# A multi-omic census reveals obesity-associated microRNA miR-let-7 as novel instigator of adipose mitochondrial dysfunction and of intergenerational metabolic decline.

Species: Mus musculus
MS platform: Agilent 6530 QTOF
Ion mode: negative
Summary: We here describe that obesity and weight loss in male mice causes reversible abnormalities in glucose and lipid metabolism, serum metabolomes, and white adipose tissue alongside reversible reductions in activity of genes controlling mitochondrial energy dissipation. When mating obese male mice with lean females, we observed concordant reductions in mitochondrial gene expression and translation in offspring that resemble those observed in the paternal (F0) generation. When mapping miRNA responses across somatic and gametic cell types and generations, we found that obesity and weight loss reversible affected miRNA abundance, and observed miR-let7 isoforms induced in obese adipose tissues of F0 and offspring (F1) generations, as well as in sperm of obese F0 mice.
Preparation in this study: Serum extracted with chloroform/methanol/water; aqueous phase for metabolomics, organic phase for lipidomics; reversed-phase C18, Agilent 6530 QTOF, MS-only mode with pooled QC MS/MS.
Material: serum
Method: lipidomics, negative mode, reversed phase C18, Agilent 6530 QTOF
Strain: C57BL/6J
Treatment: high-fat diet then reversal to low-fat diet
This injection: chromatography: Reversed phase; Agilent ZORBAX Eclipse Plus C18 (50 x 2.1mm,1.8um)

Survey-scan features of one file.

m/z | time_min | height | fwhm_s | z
627.018 | 2.94 | 2.1e3 | 9 | -
508.355 | 2.94 | 1.9e3 | 6 | -
217.122 | 2.94 | 1.8e3 | 10 | -
291.008 | 2.94 | 1.7e3 | 10 | -
233.028 | 2.94 | 1.5e3 | 8 | -
101.003 | 2.95 | 2.0e3 | 32 | -
158.939 | 2.95 | 1.3e3 | 5 | -
475.212 | 2.95 | 1.3e3 | 16 | -
101.935 | 2.95 | 1.2e3 | 13 | -
130.946 | 2.95 | 1.2e3 | 8 | -
511.318 | 2.95 | 1.2e3 | 3 | -
146.973 | 2.95 | 1.1e3 | 12 | -
362.983 | 2.95 | 1.1e3 | 38 | -
551.032 | 2.96 | 1.8e3 | 9 | -
574.414 | 2.96 | 1.4e3 | 8 | -
511.311 | 2.96 | 1.1e3 | 4 | -
305.224 | 2.97 | 2.0e3 | 4 | -
538.996 | 2.97 | 1.1e3 | 3 | -
624.394 | 2.98 | 1.4e3 | 7 | -
687.413 | 2.98 | 2.9e3 | 3 | 1
576.430 | 2.98 | 2.5e3 | 7 | 1
358.996 | 2.98 | 1.3e3 | 10 | -
203.027 | 2.98 | 1.2e3 | 16 | -
685.433 | 2.99 | 2.3e3 | 7 | 1
375.185 | 2.99 | 1.2e3 | 6 | -
557.454 | 3.00 | 2.1e3 | 5 | -
747.250 | 3.00 | 1.9e3 | 10 | -
639.455 | 3.00 | 1.8e3 | 5 | -
487.228 | 3.00 | 1.6e3 | 9 | -
735.464 | 3.00 | 1.5e3 | 9 | -
721.458 | 3.00 | 1.3e3 | 7 | -
219.006 | 3.00 | 1.2e3 | 11 | -
155.002 | 3.01 | 1.5e3 | 6 | -
223.139 | 3.01 | 1.5e3 | 3 | -
283.035 | 3.01 | 1.4e3 | 12 | -
599.223 | 3.01 | 1.4e3 | 7 | -
341.111 | 3.02 | 3.5e3 | 7 | -
479.254 | 3.02 | 2.4e3 | 8 | -
937.453 | 3.02 | 2.4e3 | 6 | 1
473.273 | 3.02 | 1.5e3 | 3 | -
